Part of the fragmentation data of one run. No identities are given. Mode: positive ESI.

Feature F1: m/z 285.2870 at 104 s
S (> 30 %): 93.0682,97.1005,101.0602,103.0739,117.0898,121.1009,125.0929,125.1366,129.0895,135.1179,145.1239,174.1621,177.1666,185.1575,215.2037,243.2289,247.2426,267.2704.

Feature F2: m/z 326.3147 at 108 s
S (> 30 %): 285.2782,286.2848. M (10–30 %): 123.1173,267.2683,303.2859. W (≤ 10 %): 103.0742,111.0782,111.1171,137.1376,147.1266,153.1286,159.1377,163.1505,201.1780,249.2481,265.2572,287.2784,306.0358.

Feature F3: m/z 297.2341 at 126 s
S (> 30 %): 117.0901,131.1057,149.1161,257.2461. M (10–30 %): 109.1026,221.2270,239.2402,258.2515,275.2544. W (≤ 10 %): 111.0467,123.1265,139.1084,139.1447,150.1193,168.0883,170.1982,237.9999,277.1201.

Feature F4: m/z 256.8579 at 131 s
S (> 30 %): 102.0927,103.0758,117.0938,123.1134,126.0492,151.9256,177.1653,183.1746,193.1386,199.0603,202.1126,205.1853,219.9222,223.8283,233.9857,239.1462,254.9480.

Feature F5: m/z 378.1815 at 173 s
S (> 30 %): 235.0607,334.1434. M (10–30 %): 116.9642,129.0005,158.9719,170.0141,171.0114,189.0189,190.0261,191.0335,204.0133,217.0529,236.0648,305.1395,322.1084,332.1550,335.1496. W (≤ 10 %): 173.0292.

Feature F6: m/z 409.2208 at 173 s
S (> 30 %): 175.0639,247.0848. M (10–30 %): 113.0262,129.0219,131.0371,147.0310,219.0892,248.0863,249.0896,265.0939,266.0983. W (≤ 10 %): 111.0106,149.0470,167.0537,193.0748,220.0959,363.2027,364.2063.

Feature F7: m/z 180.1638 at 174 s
S (> 30 %): 107.0699,154.0746,163.1325. M (10–30 %): 119.0528,126.0433,145.0176,153.0646,157.0531,163.0257. W (≤ 10 %): 101.0957,110.0485,128.0592,129.0227,131.0353,145.1223,147.0286,164.1329,175.0619.

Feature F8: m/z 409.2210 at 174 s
S (> 30 %): 247.0844,265.0948. M (10–30 %): 111.0121,129.0205,131.0374,149.0471,157.0506,167.0575,248.0895,363.2036. W (≤ 10 %): 113.0260,145.0121,175.0639,193.0688,201.0765,219.0897,237.1024,266.0999.

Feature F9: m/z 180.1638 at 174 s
S (> 30 %): 107.0695,154.0750,163.1325. M (10–30 %): 126.0434,163.0284,164.1351. W (≤ 10 %): 108.0695,111.0179,119.0524,125.0311,128.0630,131.0373,145.0178,145.1186,149.0466,157.0465,169.0969,175.0632.

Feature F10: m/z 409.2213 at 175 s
S (> 30 %): 247.0845,265.0959. M (10–30 %): 113.0251,129.0200,131.0387,147.0278,149.0483,157.0509,167.0607,219.0899,237.1008,248.0906,266.0972,363.2071. W (≤ 10 %): 193.0743,194.0760,238.1061,323.1153.

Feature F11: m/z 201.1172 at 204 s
S (> 30 %): 101.0593,111.0448,129.0539. M (10–30 %): 130.0591,147.0630,155.1050,183.1003. W (≤ 10 %): 102.0621,106.9908,112.0451,114.9715,157.9887,158.9724,162.0048,165.0917,171.0737,176.1108,183.1342.

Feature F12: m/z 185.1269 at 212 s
S (> 30 %): 97.9923,99.0653,100.9321,103.0524,111.0445,127.0935,128.0929,131.9353,143.9939,146.0289,156.1421,161.9992,163.1127,163.9359,163.9614,167.9774,181.9493,183.0977.

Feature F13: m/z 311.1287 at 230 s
S (> 30 %): 223.0791. M (10–30 %): 160.9892,179.0023,197.0107,215.0739,224.0822,232.0838,251.0538. W (≤ 10 %): 105.0318,106.0406,147.0331,214.0739,214.1287,215.0182,234.0613,269.0674,271.2668,284.0963.

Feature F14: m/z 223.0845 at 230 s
S (> 30 %): 105.0322,129.0194,141.9566,160.9906,178.9989,179.0673,182.9860,187.0614,196.0532,197.0109,200.9729,214.0742,215.0752.

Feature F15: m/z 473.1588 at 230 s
S (> 30 %): 279.0540,297.0622. M (10–30 %): 160.9900,179.0020,197.0073,298.0656. W (≤ 10 %): 198.0095,201.0087,215.0199,233.0556,276.9513,301.0580,325.0477,327.0833,337.0971,341.1170,361.1267,373.0913.

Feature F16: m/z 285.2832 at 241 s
S (> 30 %): 103.0757,109.1009,111.0781,111.1160,117.0908,125.0935,135.1179,139.1094,145.1218,149.1308,153.1289,163.1492,187.1694,191.1777,201.1840,219.1954,265.2520,283.2614.

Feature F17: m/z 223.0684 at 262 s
S (> 30 %): 133.0131,164.9830,179.9436,207.0302,209.0084. M (10–30 %): 118.9976,133.9249,149.0329,159.9739,161.9742,169.0323,178.9583,182.9618,182.9807,190.9990,199.0572,201.0115,213.0797.

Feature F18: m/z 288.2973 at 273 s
S (> 30 %): 106.0852,271.2670,286.2796.

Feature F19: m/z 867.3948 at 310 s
S (> 30 %): 453.1672. M (10–30 %): 454.1702,455.1696. W (≤ 10 %): 456.1573,456.1816.

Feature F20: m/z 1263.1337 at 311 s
S (> 30 %): 434.1825,434.6872,848.3856,849.3928. M (10–30 %): 435.1881,436.1872,641.2910,643.2853,719.3117,848.8925,1055.5099,1056.0155,1056.4938. W (≤ 10 %): 367.1460,435.7252,641.7932,849.8942,1057.4805.

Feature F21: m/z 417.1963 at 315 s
S (> 30 %): 119.0856. M (10–30 %): 120.0878,135.0800. W (≤ 10 %): 103.0514,107.9675,117.0700,118.9618,121.0877,129.0545,133.0658,136.0845,147.0637,147.0806,175.0593,250.9507,272.8177,396.8222,415.2002.

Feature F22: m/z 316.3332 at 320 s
S (> 30 %): 149.0559,150.0627,183.9044,256.9102,280.9194,293.9632.

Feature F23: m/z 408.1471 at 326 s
S (> 30 %): 136.0873,148.0155,171.1465,191.1059,193.1105,209.9486,213.0800,237.1504,238.1475,299.1917,323.1669,324.1597,327.1629,362.0170.

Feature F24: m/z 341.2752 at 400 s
S (> 30 %): 105.0344,141.1145,163.0764,196.0921,224.9356,230.9629,301.1302,304.8783,317.1033,339.1075,339.3199.

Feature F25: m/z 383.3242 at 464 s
S (> 30 %): 162.9075,184.8935,196.2480,338.3344,358.1906.

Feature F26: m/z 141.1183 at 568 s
S (> 30 %): 98.0710,101.1142,112.0868,113.0908. M (10–30 %): 116.9691,117.9711,118.9689.

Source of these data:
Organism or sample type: Homo sapiens
Mass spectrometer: maXis
Material: skin swab
Data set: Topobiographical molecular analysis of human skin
